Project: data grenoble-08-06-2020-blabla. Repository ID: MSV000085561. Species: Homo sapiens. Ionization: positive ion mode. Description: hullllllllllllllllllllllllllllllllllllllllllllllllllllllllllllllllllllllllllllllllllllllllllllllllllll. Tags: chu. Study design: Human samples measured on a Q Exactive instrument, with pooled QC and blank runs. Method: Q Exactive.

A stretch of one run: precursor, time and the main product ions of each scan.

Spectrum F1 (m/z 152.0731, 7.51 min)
Ion m/z	Relative [%]
79.0006	5
88.0062	57
97.0115	47
100.0162	6
110.0621	92
111.0223	39
115.9661	11
120.0277	4
133.9768	7
138.9821	4
152.0730	100

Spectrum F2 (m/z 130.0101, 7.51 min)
Ion m/z	Relative [%]
78.9989	10
84.0463	29
84.0827	41
85.0088	5
97.0096	100
108.0252	5
120.0257	42

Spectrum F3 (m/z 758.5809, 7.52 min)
Ion m/z	Relative [%]
60.0825	8
86.0983	36
125.0019	23
184.0762	100
758.5800	62

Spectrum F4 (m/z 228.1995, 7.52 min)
Ion m/z	Relative [%]
55.0559	33
55.9361	34
67.0560	41
69.0716	21
81.0718	53
83.0874	35
90.9497	13
93.0718	10
95.0875	100
97.1031	28
105.9369	14
109.1032	54
111.0825	11
119.0877	12
123.9476	14
128.9529	22
133.1033	16
146.9635	27
151.1505	9
153.9589	9
163.9426	36
175.1508	55
181.9535	52
186.9590	30
193.1618	35
204.9703	16
211.1726	15
228.2001	20

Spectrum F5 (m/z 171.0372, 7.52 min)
Ion m/z	Relative [%]
55.0559	11
72.0462	45
78.9989	14
83.0875	14
89.0729	50
97.0096	85
120.0256	45
125.9630	5
130.0100	39
130.9688	6
143.0412	4
148.0208	100
148.9792	15
171.0373	11

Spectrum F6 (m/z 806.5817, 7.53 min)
Ion m/z	Relative [%]
60.0825	9
71.0748	5
86.0983	40
125.0019	24
184.0762	100
806.5808	59

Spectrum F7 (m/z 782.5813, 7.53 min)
Ion m/z	Relative [%]
60.0825	8
71.0748	4
86.0983	40
125.0019	25
184.0762	100
782.5805	69

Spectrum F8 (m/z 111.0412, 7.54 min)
Ion m/z	Relative [%]
78.0006	5
83.0621	6
87.0060	51
88.0061	100
96.0113	9
97.0115	89
99.0152	18
100.0133	6
106.0166	7

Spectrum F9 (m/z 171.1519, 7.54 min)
Ion m/z	Relative [%]
55.0558	10
72.0462	50
78.9988	17
83.0874	13
89.0728	54
89.9415	7
97.0095	92
107.9523	8
120.0256	46
125.9631	8
130.0100	36
130.9686	13
143.0419	4
148.0207	100
148.9792	33
171.1517	83

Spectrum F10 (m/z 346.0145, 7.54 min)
Ion m/z	Relative [%]
60.0825	11
85.0303	100
86.0337	29
112.1015	6
302.0235	6
346.0147	5

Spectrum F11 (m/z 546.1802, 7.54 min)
Ion m/z	Relative [%]
72.9389	18
84.0826	8
86.0981	8
90.9495	5
113.9657	100
125.0014	7
131.9763	55
154.9926	21
184.0759	25
211.9337	28
229.9458	6
234.9502	22
253.1979	8
325.1298	4
343.1401	81
361.1511	13
384.1645	6
423.0991	8
441.1104	5
464.1255	94
505.1524	73
546.1794	9

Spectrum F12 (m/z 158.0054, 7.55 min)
Ion m/z	Relative [%]
78.9989	12
97.0096	47
106.9939	26
120.0256	4
125.0046	100
130.0099	5
148.0207	15

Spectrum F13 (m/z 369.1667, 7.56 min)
Ion m/z	Relative [%]
67.0560	12
69.0716	12
70.9968	19
81.0717	25
83.0876	12
91.0561	22
93.0718	10
95.0875	28
98.0079	25
105.0719	18
107.0876	13
109.1033	22
114.0029	13
117.0720	13
119.0875	12
132.0133	12
133.1033	10
135.1188	15
140.0549	100
147.1190	29
149.1350	9
161.1349	24
171.0975	55
175.1507	10
197.0769	14
250.1621	9
268.1515	12
369.1667	35

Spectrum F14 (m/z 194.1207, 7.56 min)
Ion m/z	Relative [%]
58.0668	21
107.0513	7
135.0462	72
141.9727	4
170.9753	5
194.1205	100

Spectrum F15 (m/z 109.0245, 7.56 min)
Ion m/z	Relative [%]
67.0560	7
74.9995	5
77.0029	7
86.0083	100
87.0059	31
95.0135	14
96.0113	4
98.0154	15
109.0243	5

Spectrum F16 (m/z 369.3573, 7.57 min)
Ion m/z	Relative [%]
55.0559	6
57.0715	5
67.0560	9
69.0716	9
70.9968	8
81.0717	19
83.0874	9
91.0561	10
93.0718	8
95.0875	20
98.0078	16
105.0719	12
107.0877	8
109.1032	17
114.0029	5
119.0877	7
121.1030	8
123.1193	6
133.1030	8
135.1188	13
140.0550	33
147.1189	22
149.1345	7
161.1349	14
171.0977	21
175.1507	5
197.0776	5
369.3568	100

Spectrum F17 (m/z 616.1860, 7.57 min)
Ion m/z	Relative [%]
483.1335	5
497.1490	12
498.1573	37
557.1716	48
616.1854	100

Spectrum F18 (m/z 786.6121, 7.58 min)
Ion m/z	Relative [%]
60.0825	9
86.0983	39
125.0019	23
184.0762	100
786.6094	60

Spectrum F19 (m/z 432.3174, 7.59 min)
Ion m/z	Relative [%]
67.0560	5
76.0412	19
81.0718	8
93.0718	7
95.0875	8
105.0720	6
107.0875	11
109.1033	5
119.0877	8
121.1033	8
133.1032	8
135.1190	7
145.1034	6
147.1191	8
149.1348	5
158.0836	7
159.1193	6
161.1349	6
175.1509	5
187.1511	4
201.1667	8
215.1824	6
321.2624	9
339.2730	12
414.3062	100
432.3171	38

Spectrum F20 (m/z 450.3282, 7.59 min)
Ion m/z	Relative [%]
76.0412	33
81.0718	13
85.0667	9
93.0719	11
95.0875	13
98.0079	10
105.0719	10
107.0875	14
109.1032	8
119.0876	11
121.1033	12
133.1034	12
135.1188	9
145.1033	7
147.1190	13
149.1348	8
158.0837	13
159.1194	9
161.1348	12
175.1505	10
177.1301	8
201.1667	17
215.1829	11
321.2620	17
339.2732	19
414.3062	100
432.3171	99
450.3280	24

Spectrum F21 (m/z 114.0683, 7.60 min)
Ion m/z	Relative [%]
68.0513	10
69.0715	1
70.0669	1
72.0462	2
72.0826	1
72.9389	13
83.0876	1
86.0620	2
86.0732	9
90.9496	6
91.0031	5
96.0824	1
100.0081	1
104.0836	3
108.9603	2
114.0682	100

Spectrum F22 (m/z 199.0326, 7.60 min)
Ion m/z	Relative [%]
74.0983	15
78.9989	11
97.0096	22
100.0777	4
106.9940	47
125.0046	100
128.9528	7
130.0100	4
146.9634	5
148.0208	11
158.0053	51
176.0161	39

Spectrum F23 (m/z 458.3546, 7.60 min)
Ion m/z	Relative [%]
60.0825	13
69.0717	3
81.0718	4
85.0303	81
95.0875	4
315.2580	5
458.3542	100

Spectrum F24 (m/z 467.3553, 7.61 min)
Ion m/z	Relative [%]
76.0411	24
81.0718	11
85.0667	7
93.0720	7
95.0875	10
105.0719	5
107.0876	10
109.1031	5
119.0875	7
121.1032	10
133.1035	10
135.1190	9
145.1036	7
147.1190	8
149.1347	7
158.0837	11
159.1190	7
161.1352	9
175.1510	10
177.1306	6
201.1667	16
211.1512	6
215.1826	10
321.2625	17
339.2732	23
414.3061	54
432.3171	74
450.3279	100

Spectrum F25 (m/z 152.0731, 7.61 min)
Ion m/z	Relative [%]
79.0006	6
87.0058	4
88.0062	65
97.0115	57
100.0162	7
106.0168	4
110.0621	87
111.0223	40
115.9662	12
133.9766	8
134.0620	4
138.9821	5
152.0730	100

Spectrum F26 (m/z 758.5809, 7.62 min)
Ion m/z	Relative [%]
60.0825	8
86.0983	38
125.0019	24
184.0762	100
758.5800	68

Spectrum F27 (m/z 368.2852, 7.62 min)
Ion m/z	Relative [%]
60.0825	14
67.0560	4
81.0717	6
85.0303	100
95.0875	6
368.2848	91

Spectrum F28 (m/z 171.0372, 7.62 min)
Ion m/z	Relative [%]
55.0560	11
72.0462	50
78.9989	17
83.0874	15
89.0729	59
89.9419	6
97.0096	85
107.9525	4
120.0257	45
130.0101	41
130.9687	5
143.0418	5
148.0208	100
148.9794	18
171.0368	10

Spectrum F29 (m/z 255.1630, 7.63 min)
Ion m/z	Relative [%]
71.0874	5
81.0718	5
93.0389	6
95.0876	5
107.0875	6
121.1029	6
135.0825	15
181.0887	11
191.1455	8
195.1410	18
209.1565	12
219.1411	8
237.1519	100

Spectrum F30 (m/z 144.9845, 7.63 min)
Ion m/z	Relative [%]
53.0401	5
55.0194	4
57.0351	5
62.9308	26
71.0510	26
81.0352	6
85.0301	6
93.0386	8
99.0460	90
103.9576	6
121.9682	100
122.0212	5
127.0410	26
144.9845	15
